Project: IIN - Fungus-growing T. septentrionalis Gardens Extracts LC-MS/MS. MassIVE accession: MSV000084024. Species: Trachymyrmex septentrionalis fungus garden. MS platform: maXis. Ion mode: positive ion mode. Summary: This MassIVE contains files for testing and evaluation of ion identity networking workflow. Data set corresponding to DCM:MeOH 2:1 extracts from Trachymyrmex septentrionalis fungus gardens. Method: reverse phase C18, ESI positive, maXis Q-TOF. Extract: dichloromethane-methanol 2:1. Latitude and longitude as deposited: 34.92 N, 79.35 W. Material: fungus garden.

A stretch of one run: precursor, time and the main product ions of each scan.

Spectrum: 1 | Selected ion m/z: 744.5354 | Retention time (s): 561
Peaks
1. (632.421 1000)
2. (742.522 885)
3. (741.510 627)
4. (741.413 484)
5. (460.291 455)
6. (741.465 430)
7. (271.217 383)
8. (232.140 380)
9. (299.060 376)
10. (633.425 376)

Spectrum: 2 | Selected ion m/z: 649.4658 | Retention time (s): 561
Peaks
1. (649.460 1000)
2. (647.463 169)
3. (213.069 162)
4. (537.324 126)
5. (286.142 78)
6. (535.310 67)
7. (425.214 49)
8. (589.434 46)
9. (538.297 46)
10. (304.151 44)

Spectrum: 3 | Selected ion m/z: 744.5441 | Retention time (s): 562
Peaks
1. (742.512 1000)
2. (742.478 946)
3. (632.409 848)
4. (251.087 504)
5. (633.420 469)
6. (741.498 452)
7. (631.403 350)
8. (632.367 298)
9. (151.034 293)
10. (262.135 293)

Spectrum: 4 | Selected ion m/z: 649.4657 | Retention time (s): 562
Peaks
1. (649.466 1000)
2. (647.446 222)
3. (213.074 200)
4. (537.342 125)
5. (538.343 89)
6. (535.314 70)
7. (294.130 66)
8. (589.441 60)
9. (183.064 50)
10. (214.080 48)

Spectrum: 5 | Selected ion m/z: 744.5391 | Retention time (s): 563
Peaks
1. (744.535 1000)
2. (308.148 222)
3. (742.531 207)
4. (632.403 143)
5. (520.288 90)
6. (741.503 74)
7. (304.150 70)
8. (307.137 70)
9. (316.107 69)
10. (251.119 65)

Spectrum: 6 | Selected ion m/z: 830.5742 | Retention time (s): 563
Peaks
1. (830.577 1000)
2. (334.161 108)
3. (770.555 98)
4. (771.565 58)
5. (828.576 45)
6. (306.164 37)
7. (160.090 37)
8. (297.139 32)
9. (261.165 32)
10. (376.240 31)

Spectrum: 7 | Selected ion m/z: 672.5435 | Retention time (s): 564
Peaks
1. (213.073 1000)
2. (193.048 295)
3. (211.060 209)
4. (219.092 193)
5. (330.171 180)
6. (322.231 174)
7. (167.068 173)
8. (135.044 159)
9. (214.078 155)
10. (669.430 155)

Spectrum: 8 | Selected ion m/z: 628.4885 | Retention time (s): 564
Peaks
1. (213.074 1000)
2. (167.067 241)
3. (195.063 215)
4. (193.051 200)
5. (214.077 145)
6. (211.056 119)
7. (151.037 117)
8. (177.056 112)
9. (149.056 110)
10. (185.081 71)

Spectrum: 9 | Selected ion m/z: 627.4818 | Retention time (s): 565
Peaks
1. (213.077 1000)
2. (211.061 450)
3. (193.048 287)
4. (195.063 275)
5. (624.044 248)
6. (167.073 176)
7. (149.058 144)
8. (214.081 120)
9. (625.049 118)
10. (151.040 114)

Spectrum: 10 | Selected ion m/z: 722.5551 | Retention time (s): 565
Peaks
1. (308.151 1000)
2. (290.139 310)
3. (309.152 271)
4. (262.141 228)
5. (280.154 186)
6. (272.129 160)
7. (288.125 154)
8. (244.136 126)
9. (720.535 126)
10. (216.138 121)

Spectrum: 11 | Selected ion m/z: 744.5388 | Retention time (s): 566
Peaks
1. (744.534 1000)
2. (308.147 157)
3. (684.518 141)
4. (742.518 128)
5. (572.387 109)
6. (632.422 95)
7. (685.523 76)
8. (204.085 67)
9. (305.170 56)
10. (573.395 55)

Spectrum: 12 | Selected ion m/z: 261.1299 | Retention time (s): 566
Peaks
1. (261.129 1000)
2. (120.084 174)
3. (241.893 155)
4. (147.077 150)
5. (217.142 84)
6. (204.085 74)

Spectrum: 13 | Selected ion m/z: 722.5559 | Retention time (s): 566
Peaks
1. (308.142 1000)
2. (290.135 365)
3. (244.131 346)
4. (306.135 174)
5. (272.124 151)
6. (262.136 144)
7. (309.151 123)
8. (327.078 108)
9. (280.147 102)
10. (234.143 101)

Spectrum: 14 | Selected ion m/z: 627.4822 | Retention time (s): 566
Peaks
1. (213.074 1000)
2. (211.058 995)
3. (624.041 717)
4. (193.045 476)
5. (137.057 306)
6. (165.055 287)
7. (212.061 233)
8. (195.063 231)
9. (214.075 216)
10. (167.069 213)

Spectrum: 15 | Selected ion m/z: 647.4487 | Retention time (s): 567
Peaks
1. (647.448 1000)
2. (211.057 344)
3. (587.426 226)
4. (535.328 196)
5. (475.284 174)
6. (475.240 85)
7. (193.048 85)
8. (588.426 85)
9. (477.317 77)
10. (589.438 70)

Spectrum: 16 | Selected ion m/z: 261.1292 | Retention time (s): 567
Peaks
1. (217.158 1000)
2. (115.960 953)
3. (190.099 798)
4. (139.064 786)
5. (190.880 560)
6. (184.101 345)

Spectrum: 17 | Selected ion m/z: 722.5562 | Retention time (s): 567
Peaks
1. (308.152 1000)
2. (309.163 388)
3. (262.151 354)
4. (244.141 315)
5. (290.151 258)
6. (216.150 209)
7. (719.534 170)
8. (453.231 152)
9. (234.134 144)
10. (306.155 137)

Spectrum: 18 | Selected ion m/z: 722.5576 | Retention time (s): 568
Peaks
1. (308.152 1000)
2. (251.095 372)
3. (262.145 357)
4. (290.139 267)
5. (244.132 182)
6. (234.155 131)
7. (309.162 129)
8. (216.139 121)
9. (719.525 95)
10. (246.152 79)

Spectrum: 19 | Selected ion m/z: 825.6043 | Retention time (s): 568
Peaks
1. (825.603 1000)
2. (477.315 546)
3. (486.362 285)
4. (389.207 250)
5. (661.487 214)
6. (371.195 205)
7. (479.329 173)
8. (769.527 167)
9. (656.487 157)
10. (485.785 155)

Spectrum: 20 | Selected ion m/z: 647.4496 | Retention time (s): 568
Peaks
1. (647.453 1000)
2. (211.057 472)
3. (535.349 417)
4. (475.307 339)
5. (587.455 331)
6. (588.439 297)
7. (537.342 225)
8. (423.193 196)
9. (213.094 170)
10. (536.328 149)

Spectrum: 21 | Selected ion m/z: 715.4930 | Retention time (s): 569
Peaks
1. (173.133 1000)
2. (327.243 410)
3. (255.212 219)
4. (328.236 123)
5. (345.187 84)
6. (173.070 75)
7. (327.187 72)
8. (195.020 63)
9. (174.141 62)
10. (256.200 62)

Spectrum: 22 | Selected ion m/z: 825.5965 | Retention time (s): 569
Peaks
1. (825.599 1000)
2. (477.319 402)
3. (463.216 251)
4. (415.212 228)
5. (310.120 222)
6. (287.128 211)
7. (235.083 209)
8. (278.095 209)
9. (662.479 209)
10. (170.091 205)

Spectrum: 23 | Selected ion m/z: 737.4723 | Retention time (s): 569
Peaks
1. (308.152 1000)
2. (575.429 740)
3. (290.144 340)
4. (309.156 275)
5. (576.434 275)
6. (251.131 266)
7. (734.424 223)
8. (280.151 215)
9. (280.117 214)
10. (345.171 214)

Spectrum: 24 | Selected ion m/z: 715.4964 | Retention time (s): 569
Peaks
1. (173.130 1000)
2. (327.236 572)
3. (328.230 217)
4. (255.208 193)
5. (174.135 170)
6. (185.131 116)
7. (173.067 112)
8. (579.359 100)
9. (185.119 98)
10. (656.486 84)

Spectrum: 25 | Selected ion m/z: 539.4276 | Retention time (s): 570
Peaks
1. (167.034 1000)
2. (282.284 507)
3. (125.023 383)
4. (283.277 217)
5. (236.126 194)
6. (319.765 174)
7. (166.970 159)
8. (311.136 154)
9. (281.970 148)
10. (410.806 146)

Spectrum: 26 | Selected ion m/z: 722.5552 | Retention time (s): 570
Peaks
1. (308.151 1000)
2. (290.140 293)
3. (262.142 254)
4. (309.155 224)
5. (244.130 161)
6. (280.159 151)
7. (218.149 133)
8. (248.120 117)
9. (263.144 99)
10. (306.138 86)

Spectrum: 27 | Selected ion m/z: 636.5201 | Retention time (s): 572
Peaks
1. (264.122 1000)
2. (192.138 401)
3. (262.106 298)
4. (236.127 258)
5. (220.095 211)
6. (190.120 200)
7. (265.120 172)
8. (163.110 157)
9. (218.117 150)
10. (150.089 124)

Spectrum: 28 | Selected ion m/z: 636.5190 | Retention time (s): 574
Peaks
1. (264.120 1000)
2. (192.137 291)
3. (265.126 214)
4. (190.119 191)
5. (150.089 155)
6. (218.117 138)
7. (236.127 135)
8. (163.110 111)
9. (165.126 84)
10. (107.048 69)

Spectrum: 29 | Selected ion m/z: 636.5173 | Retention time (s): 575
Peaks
1. (264.123 1000)
2. (192.138 418)
3. (190.122 339)
4. (236.127 319)
5. (218.117 240)
6. (265.125 162)
7. (163.111 142)
8. (165.123 93)
9. (150.090 76)
10. (191.125 73)

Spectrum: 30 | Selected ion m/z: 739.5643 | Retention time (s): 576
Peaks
1. (575.434 1000)
2. (739.559 528)
3. (576.430 287)
4. (682.498 200)
5. (737.474 145)
6. (577.450 108)
7. (627.431 107)
8. (464.298 101)
9. (264.152 99)
10. (257.152 98)

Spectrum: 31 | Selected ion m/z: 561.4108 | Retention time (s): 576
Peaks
1. (449.280 1000)
2. (561.403 849)
3. (337.161 744)
4. (450.276 385)
5. (338.160 211)
6. (559.366 160)
7. (559.515 159)
8. (212.044 128)
9. (133.075 106)
10. (275.185 105)

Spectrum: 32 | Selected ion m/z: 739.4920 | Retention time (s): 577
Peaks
1. (739.487 1000)
2. (575.432 359)
3. (576.433 199)
4. (463.308 41)
5. (193.123 41)
6. (232.133 40)
7. (737.467 39)
8. (577.414 36)
9. (495.243 35)
10. (299.066 33)

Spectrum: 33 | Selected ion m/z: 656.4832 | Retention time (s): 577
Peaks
1. (656.479 1000)
2. (546.369 363)
3. (544.355 259)
4. (545.365 181)
5. (432.237 130)
6. (546.412 118)
7. (434.252 98)
8. (547.375 94)
9. (331.128 93)
10. (264.121 87)

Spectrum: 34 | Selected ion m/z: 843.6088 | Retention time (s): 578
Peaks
1. (843.598 1000)
2. (783.579 222)
3. (761.603 190)
4. (784.579 142)
5. (295.077 102)
6. (601.428 98)
7. (233.970 96)
8. (762.584 95)
9. (784.529 91)
10. (307.114 85)

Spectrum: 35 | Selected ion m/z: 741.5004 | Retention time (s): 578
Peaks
1. (741.493 1000)
2. (739.493 716)
3. (739.539 411)
4. (575.430 278)
5. (577.433 195)
6. (576.446 192)
7. (248.095 178)
8. (260.990 172)
9. (611.461 172)
10. (570.416 164)

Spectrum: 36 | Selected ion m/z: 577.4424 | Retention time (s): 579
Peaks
1. (577.442 1000)
2. (517.404 341)
3. (253.175 299)
4. (137.126 147)
5. (271.192 147)
6. (493.332 135)
7. (190.163 131)
8. (189.157 123)
9. (254.160 120)
10. (305.156 119)

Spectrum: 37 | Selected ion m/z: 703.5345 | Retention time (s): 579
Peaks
1. (265.172 1000)
2. (177.081 901)
3. (337.232 419)
4. (193.108 211)
5. (177.108 202)
6. (425.317 171)
7. (266.186 157)
8. (353.258 125)
9. (594.389 122)
10. (178.086 117)

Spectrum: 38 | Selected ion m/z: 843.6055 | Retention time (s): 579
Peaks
1. (843.603 1000)
2. (783.578 217)
3. (311.108 129)
4. (731.464 98)
5. (328.142 91)
6. (263.079 85)
7. (341.164 83)
8. (282.902 78)
9. (761.601 74)
10. (548.423 70)

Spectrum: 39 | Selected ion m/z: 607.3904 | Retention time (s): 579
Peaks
1. (495.259 1000)
2. (439.205 851)
3. (551.321 507)
4. (552.335 402)
5. (496.258 385)
6. (383.134 289)
7. (207.062 183)
8. (440.199 147)
9. (152.068 135)
10. (283.273 117)

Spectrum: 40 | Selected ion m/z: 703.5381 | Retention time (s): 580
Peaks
1. (177.085 1000)
2. (337.225 603)
3. (265.174 510)
4. (177.061 197)
5. (178.085 163)
6. (249.140 137)
7. (252.080 125)
8. (425.305 114)
9. (604.454 106)
10. (266.178 103)

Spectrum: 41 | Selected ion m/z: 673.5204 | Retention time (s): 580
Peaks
1. (177.085 1000)
2. (337.232 436)
3. (193.118 251)
4. (265.172 168)
5. (497.381 125)
6. (178.086 112)
7. (338.239 103)
8. (425.315 67)
9. (353.266 56)

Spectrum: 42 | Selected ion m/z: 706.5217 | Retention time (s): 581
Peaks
1. (177.095 1000)
2. (337.210 572)
3. (337.232 561)
4. (550.423 480)
5. (594.363 478)
6. (436.270 418)
7. (262.144 392)
8. (318.212 392)
9. (265.186 313)
10. (380.213 295)

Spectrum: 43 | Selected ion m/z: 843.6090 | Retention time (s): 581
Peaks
1. (843.615 1000)
2. (311.108 253)
3. (265.112 121)
4. (251.085 86)
5. (323.155 84)
6. (367.175 79)
7. (227.167 78)
8. (293.103 78)
9. (602.417 78)
10. (337.222 75)

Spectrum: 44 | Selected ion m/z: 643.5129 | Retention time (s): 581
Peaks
1. (177.087 1000)
2. (337.232 566)
3. (193.119 531)
4. (497.374 243)
5. (353.263 80)
6. (498.375 62)
7. (338.229 58)

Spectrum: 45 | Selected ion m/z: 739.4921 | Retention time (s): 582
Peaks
1. (739.482 1000)
2. (575.440 84)
3. (737.522 73)
4. (277.139 69)
5. (567.321 58)
6. (309.142 54)
7. (414.969 50)
8. (654.038 44)
9. (234.115 44)
10. (187.076 43)

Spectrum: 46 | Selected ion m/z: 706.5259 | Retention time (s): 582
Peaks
1. (706.524 1000)
2. (594.398 254)
3. (265.178 251)
4. (548.402 190)
5. (550.402 170)
6. (595.415 164)
7. (177.089 158)
8. (438.292 141)
9. (520.329 141)
10. (260.125 120)

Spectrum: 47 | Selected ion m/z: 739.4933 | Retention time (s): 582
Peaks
1. (739.496 1000)
2. (309.136 65)
3. (511.268 42)
4. (575.433 37)
5. (177.088 35)
6. (567.319 33)
7. (701.450 29)
8. (209.075 28)
9. (737.473 27)
10. (293.062 25)

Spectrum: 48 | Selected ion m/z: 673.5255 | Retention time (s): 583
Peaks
1. (177.086 1000)
2. (337.234 668)
3. (193.116 505)
4. (265.176 288)
5. (178.091 183)
6. (425.317 118)
7. (338.235 104)
8. (194.123 98)
9. (671.495 89)
10. (266.174 89)

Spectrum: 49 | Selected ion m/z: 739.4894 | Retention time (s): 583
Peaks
1. (739.491 1000)
2. (701.431 196)
3. (512.258 87)
4. (702.425 85)
5. (284.124 83)
6. (679.432 66)
7. (249.080 64)
8. (702.465 62)
9. (511.260 61)
10. (208.103 60)

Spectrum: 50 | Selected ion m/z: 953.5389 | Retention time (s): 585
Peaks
1. (563.231 1000)
2. (675.348 784)
3. (619.289 730)
4. (564.223 513)
5. (620.300 450)
6. (676.358 423)
7. (731.415 369)
8. (415.171 361)
9. (163.111 329)
10. (107.049 317)

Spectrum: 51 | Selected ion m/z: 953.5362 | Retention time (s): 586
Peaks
1. (563.226 1000)
2. (619.289 749)
3. (675.352 648)
4. (731.421 498)
5. (564.234 375)
6. (471.239 351)
7. (163.113 237)
8. (620.298 183)
9. (149.060 179)
10. (416.170 160)

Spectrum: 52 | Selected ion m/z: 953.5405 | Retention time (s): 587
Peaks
1. (563.227 1000)
2. (619.294 726)
3. (675.360 451)
4. (564.228 398)
5. (620.289 281)
6. (731.433 244)
7. (149.055 230)
8. (415.178 192)
9. (471.240 183)
10. (733.422 157)

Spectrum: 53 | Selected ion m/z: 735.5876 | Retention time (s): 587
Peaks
1. (391.258 1000)
2. (521.389 453)
3. (279.135 278)
4. (409.265 261)
5. (163.110 175)
6. (735.586 173)
7. (393.260 143)
8. (523.392 120)
9. (522.394 118)
10. (651.517 113)

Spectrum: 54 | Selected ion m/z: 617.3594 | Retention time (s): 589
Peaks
1. (219.171 1000)
2. (351.123 250)
3. (333.111 197)
4. (334.112 94)
5. (540.009 94)
6. (475.181 89)
7. (203.144 77)
8. (477.262 70)
9. (477.764 62)
10. (558.016 62)

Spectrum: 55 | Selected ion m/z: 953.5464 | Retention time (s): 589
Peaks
1. (675.348 1000)
2. (563.234 975)
3. (619.291 805)
4. (564.237 706)
5. (731.417 648)
6. (620.299 534)
7. (415.175 448)
8. (732.416 443)
9. (676.363 402)
10. (729.323 212)

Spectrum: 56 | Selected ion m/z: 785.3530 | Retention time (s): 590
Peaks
1. (563.224 1000)
2. (107.046 702)
3. (219.174 506)
4. (619.282 403)
5. (564.243 312)
6. (783.248 269)
7. (163.104 262)
8. (149.063 216)
9. (249.110 193)
10. (472.256 189)

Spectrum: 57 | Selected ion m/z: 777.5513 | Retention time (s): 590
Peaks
1. (777.559 1000)
2. (775.534 503)
3. (267.083 318)
4. (665.442 246)
5. (285.094 244)
6. (203.066 235)
7. (221.077 164)
8. (605.415 164)
9. (717.530 142)
10. (429.017 122)

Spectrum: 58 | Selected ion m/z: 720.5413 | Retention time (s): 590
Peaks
1. (720.539 1000)
2. (452.302 604)
3. (453.302 588)
4. (565.436 510)
5. (608.400 443)
6. (564.428 342)
7. (340.179 322)
8. (436.259 295)
9. (392.271 271)
10. (100.027 256)

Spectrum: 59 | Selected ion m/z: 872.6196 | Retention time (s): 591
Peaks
1. (872.628 1000)
2. (812.609 139)
3. (870.603 77)
4. (309.076 65)
5. (349.175 52)
6. (870.652 52)
7. (751.468 50)
8. (374.195 47)
9. (815.645 46)
10. (655.457 44)

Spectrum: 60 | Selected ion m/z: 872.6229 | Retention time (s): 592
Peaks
1. (872.629 1000)
2. (870.612 202)
3. (812.602 99)
4. (362.162 67)
5. (760.538 55)
6. (700.475 53)
7. (329.134 46)
8. (306.169 45)
9. (588.361 42)
10. (274.148 41)

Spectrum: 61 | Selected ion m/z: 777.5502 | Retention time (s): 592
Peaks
1. (777.546 1000)
2. (775.529 650)
3. (267.087 559)
4. (221.079 273)
5. (265.072 269)
6. (664.412 247)
7. (355.070 238)
8. (268.082 229)
9. (285.093 219)
10. (239.095 187)

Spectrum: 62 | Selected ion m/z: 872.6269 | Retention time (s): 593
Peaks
1. (872.625 1000)
2. (870.598 125)
3. (812.592 85)
4. (380.162 74)
5. (700.484 53)
6. (760.500 50)
7. (813.614 47)
8. (305.106 40)
9. (277.100 35)
10. (290.181 32)

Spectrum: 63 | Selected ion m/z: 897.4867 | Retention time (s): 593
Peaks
1. (563.229 1000)
2. (619.289 712)
3. (676.350 410)
4. (415.174 347)
5. (675.344 299)
6. (564.233 234)
7. (362.157 223)
8. (149.057 221)
9. (205.128 193)
10. (267.119 185)

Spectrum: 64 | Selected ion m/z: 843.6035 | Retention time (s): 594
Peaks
1. (563.221 1000)
2. (843.614 682)
3. (619.280 627)
4. (163.110 462)
5. (783.585 384)
6. (107.041 240)
7. (254.065 214)
8. (470.341 177)
9. (219.170 173)
10. (415.174 173)

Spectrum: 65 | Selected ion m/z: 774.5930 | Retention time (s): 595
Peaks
1. (511.355 1000)
2. (774.599 877)
3. (512.364 437)
4. (219.170 344)
5. (163.106 163)
6. (249.073 142)
7. (513.372 135)
8. (555.427 135)
9. (299.055 121)
10. (293.187 113)

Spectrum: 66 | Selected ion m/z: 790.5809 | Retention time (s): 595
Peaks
1. (790.585 1000)
2. (376.177 252)
3. (305.204 192)
4. (348.187 188)
5. (787.599 169)
6. (519.294 158)
7. (506.308 145)
8. (330.171 141)
9. (324.173 130)
10. (731.452 128)

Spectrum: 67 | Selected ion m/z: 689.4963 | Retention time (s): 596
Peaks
1. (689.498 1000)
2. (577.380 293)
3. (578.377 179)
4. (686.484 57)
5. (458.175 54)
6. (653.453 53)
7. (579.370 52)
8. (221.021 51)
9. (259.053 50)
10. (353.124 50)

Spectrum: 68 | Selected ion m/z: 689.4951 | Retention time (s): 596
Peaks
1. (689.499 1000)
2. (577.369 321)
3. (465.246 182)
4. (578.390 80)
5. (466.262 61)
6. (447.257 37)
7. (503.278 33)
8. (330.843 33)
9. (447.335 32)
10. (310.142 30)

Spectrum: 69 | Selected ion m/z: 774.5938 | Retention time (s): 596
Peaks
1. (511.352 1000)
2. (219.173 654)
3. (774.591 646)
4. (555.415 516)
5. (513.362 493)
6. (512.362 480)
7. (265.072 322)
8. (138.052 296)
9. (497.338 262)
10. (341.158 245)

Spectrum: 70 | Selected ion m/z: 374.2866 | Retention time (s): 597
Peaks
1. (374.287 1000)
2. (133.075 174)
3. (149.027 159)
4. (242.098 86)
5. (250.951 74)
6. (162.028 63)

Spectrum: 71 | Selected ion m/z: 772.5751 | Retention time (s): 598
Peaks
1. (391.279 1000)
2. (772.564 892)
3. (335.226 144)
4. (519.376 125)
5. (481.334 109)
6. (228.103 107)
7. (194.124 106)
8. (280.087 98)
9. (392.291 96)
10. (424.274 92)

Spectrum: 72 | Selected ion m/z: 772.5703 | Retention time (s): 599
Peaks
1. (772.571 1000)
2. (335.218 517)
3. (391.278 209)
4. (207.136 121)
5. (392.281 119)
6. (519.354 95)
7. (378.274 86)
8. (222.159 81)
9. (336.219 75)
10. (166.095 74)

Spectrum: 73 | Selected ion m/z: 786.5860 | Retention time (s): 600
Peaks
1. (786.583 1000)
2. (784.571 138)
3. (674.467 71)
4. (675.474 40)
5. (672.445 32)
6. (562.322 19)
7. (341.208 17)
8. (561.312 17)
9. (203.126 16)
10. (361.247 16)

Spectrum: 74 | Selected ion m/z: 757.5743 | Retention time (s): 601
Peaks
1. (645.477 1000)
2. (515.380 422)
3. (515.317 414)
4. (432.233 412)
5. (431.249 344)
6. (646.469 337)
7. (691.531 313)
8. (181.133 198)
9. (332.920 193)
10. (269.919 183)

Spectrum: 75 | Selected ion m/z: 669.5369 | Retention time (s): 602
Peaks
1. (241.067 1000)
2. (195.064 500)
3. (169.047 497)
4. (221.040 446)
5. (223.054 342)
6. (197.084 291)
7. (179.066 215)
8. (222.039 200)
9. (151.072 182)
10. (155.069 164)

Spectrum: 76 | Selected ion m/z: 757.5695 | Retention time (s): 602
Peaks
1. (757.572 1000)
2. (646.447 56)
3. (515.379 49)
4. (432.234 49)
5. (431.251 47)
6. (645.448 45)
7. (691.507 42)
8. (543.374 25)
9. (561.392 22)
10. (516.387 21)

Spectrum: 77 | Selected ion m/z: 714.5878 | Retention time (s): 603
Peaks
1. (241.072 1000)
2. (179.032 285)
3. (195.062 252)
4. (169.046 214)
5. (632.095 195)
6. (181.951 190)
7. (329.259 181)
8. (523.454 172)
9. (239.051 162)
10. (257.206 157)

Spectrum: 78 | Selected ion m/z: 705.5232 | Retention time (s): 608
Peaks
1. (705.531 1000)
2. (325.205 210)
3. (703.510 189)
4. (645.509 111)
5. (703.714 88)
6. (565.299 85)
7. (297.207 80)
8. (482.722 79)
9. (451.342 76)
10. (352.253 75)

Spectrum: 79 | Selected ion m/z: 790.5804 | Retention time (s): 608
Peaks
1. (790.578 1000)
2. (786.576 91)
3. (678.454 79)
4. (787.603 74)
5. (679.448 72)
6. (788.582 63)
7. (731.546 46)
8. (237.071 45)
9. (464.266 44)
10. (787.087 42)

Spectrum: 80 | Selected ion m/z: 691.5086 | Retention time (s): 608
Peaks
1. (689.493 1000)
2. (691.512 703)
3. (577.375 206)
4. (579.389 195)
5. (578.377 94)
6. (391.163 92)
7. (580.374 70)
8. (447.257 68)
9. (465.246 67)
10. (467.275 64)

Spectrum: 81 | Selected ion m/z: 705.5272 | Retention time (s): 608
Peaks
1. (705.528 1000)
2. (325.204 192)
3. (703.513 135)
4. (279.190 123)
5. (646.533 100)
6. (165.087 89)
7. (417.295 82)
8. (433.255 82)
9. (181.080 81)
10. (436.305 81)

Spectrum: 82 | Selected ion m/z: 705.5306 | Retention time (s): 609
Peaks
1. (705.527 1000)
2. (279.201 374)
3. (286.144 352)
4. (645.512 333)
5. (304.156 275)
6. (539.466 201)
7. (703.504 190)
8. (591.376 183)
9. (204.033 151)
10. (350.153 151)

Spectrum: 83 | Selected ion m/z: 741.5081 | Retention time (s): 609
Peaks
1. (741.516 1000)
2. (739.482 766)
3. (737.512 179)
4. (405.271 175)
5. (544.420 173)
6. (304.212 159)
7. (303.164 149)
8. (352.247 145)
9. (156.959 136)
10. (181.985 130)

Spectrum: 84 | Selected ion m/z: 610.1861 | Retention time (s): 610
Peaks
1. (355.070 1000)
2. (285.006 428)
3. (356.069 373)
4. (239.095 367)
5. (266.997 328)
6. (281.051 291)
7. (299.059 289)
8. (147.064 262)
9. (400.986 258)
10. (221.083 256)

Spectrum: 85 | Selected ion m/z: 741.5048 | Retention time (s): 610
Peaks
1. (741.506 1000)
2. (739.488 231)
3. (158.962 116)
4. (323.133 94)
5. (681.281 91)
6. (350.234 86)
7. (241.180 84)
8. (426.246 84)
9. (276.099 83)
10. (190.971 81)

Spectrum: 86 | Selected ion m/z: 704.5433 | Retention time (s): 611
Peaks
1. (322.157 1000)
2. (434.275 881)
3. (304.148 725)
4. (286.128 564)
5. (350.127 512)
6. (350.153 437)
7. (245.094 362)
8. (435.293 290)
9. (323.167 287)
10. (190.123 264)

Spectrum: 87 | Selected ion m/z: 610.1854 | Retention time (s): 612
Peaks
1. (355.072 1000)
2. (281.050 520)
3. (239.094 514)
4. (299.060 456)
5. (285.007 435)
6. (266.999 425)
7. (221.083 392)
8. (356.066 300)
9. (357.066 243)
10. (400.985 207)

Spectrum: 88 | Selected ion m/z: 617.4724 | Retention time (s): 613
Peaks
1. (617.476 1000)
2. (540.015 333)
3. (395.967 278)
4. (219.174 209)
5. (456.013 199)
6. (323.102 162)
7. (274.928 155)
8. (292.949 149)
9. (163.107 138)
10. (395.487 138)

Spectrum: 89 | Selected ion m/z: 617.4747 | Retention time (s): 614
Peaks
1. (617.479 1000)
2. (615.589 327)
3. (477.988 185)
4. (505.339 184)
5. (393.994 174)
6. (507.361 172)
7. (268.847 158)
8. (324.146 153)
9. (540.002 153)
10. (371.184 145)

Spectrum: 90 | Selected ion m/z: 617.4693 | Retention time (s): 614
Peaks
1. (505.331 1000)
2. (615.594 873)
3. (289.955 864)
4. (615.073 837)
5. (204.094 818)
6. (326.150 809)
7. (237.151 764)
8. (505.247 728)
9. (569.371 673)
10. (506.119 655)

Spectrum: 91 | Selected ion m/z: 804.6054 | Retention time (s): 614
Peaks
1. (804.611 1000)
2. (605.462 105)
3. (526.167 91)
4. (693.502 83)
5. (335.108 78)
6. (605.544 75)
7. (465.211 71)
8. (571.330 71)
9. (238.920 70)
10. (735.031 66)

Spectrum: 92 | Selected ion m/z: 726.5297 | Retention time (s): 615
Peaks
1. (726.523 1000)
2. (353.204 166)
3. (341.010 158)
4. (589.251 155)
5. (686.394 155)
6. (263.061 145)
7. (627.969 137)
8. (181.044 135)
9. (686.449 135)
10. (239.171 134)

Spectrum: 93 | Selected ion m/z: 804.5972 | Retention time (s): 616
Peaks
1. (804.599 1000)
2. (692.474 211)
3. (604.468 97)
4. (265.109 88)
5. (180.121 87)
6. (174.013 80)
7. (317.021 80)
8. (335.221 80)
9. (580.313 80)
10. (530.177 70)

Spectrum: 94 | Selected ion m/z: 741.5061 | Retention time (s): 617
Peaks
1. (192.988 1000)
2. (682.072 848)
3. (316.166 826)
4. (739.505 789)
5. (217.105 702)
6. (632.444 666)
7. (285.022 659)
8. (737.676 594)
9. (340.759 587)
10. (659.408 558)

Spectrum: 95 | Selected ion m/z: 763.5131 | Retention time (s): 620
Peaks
1. (101.067 1000)
2. (664.314 187)
3. (546.318 105)
4. (495.301 96)
5. (205.120 81)
6. (511.130 74)
7. (626.927 71)
8. (563.150 70)
9. (666.345 68)
10. (219.178 66)

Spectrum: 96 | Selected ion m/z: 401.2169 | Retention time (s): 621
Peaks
1. (352.674 1000)
2. (354.179 426)
3. (353.677 386)
4. (353.190 259)
5. (353.168 213)
6. (264.102 191)
7. (246.075 165)
8. (115.956 163)
9. (344.655 137)
10. (285.109 123)

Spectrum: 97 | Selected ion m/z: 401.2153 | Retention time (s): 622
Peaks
1. (352.681 1000)
2. (353.680 412)
3. (354.177 173)
4. (325.147 137)
5. (353.185 115)
6. (354.679 114)
7. (246.093 104)
8. (355.677 99)
9. (399.237 79)
10. (247.100 78)

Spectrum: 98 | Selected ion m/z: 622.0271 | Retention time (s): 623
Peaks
1. (622.029 1000)
2. (540.008 147)
3. (477.989 67)
4. (393.969 63)
5. (455.981 52)
6. (415.965 40)
7. (558.023 40)
8. (475.992 31)
9. (331.952 25)
10. (373.960 17)

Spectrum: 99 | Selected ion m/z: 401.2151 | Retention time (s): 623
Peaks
1. (352.679 1000)
2. (353.182 703)
3. (353.679 418)
4. (354.176 307)
5. (115.968 205)
6. (264.119 202)
7. (147.113 165)
8. (316.115 160)
9. (349.001 155)
10. (131.977 143)

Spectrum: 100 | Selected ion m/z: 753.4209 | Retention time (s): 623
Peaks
1. (685.427 1000)
2. (686.438 384)
3. (687.444 309)
4. (691.922 258)
5. (551.333 157)
6. (692.419 146)
7. (647.399 139)
8. (265.152 131)
9. (692.381 129)
10. (691.994 126)
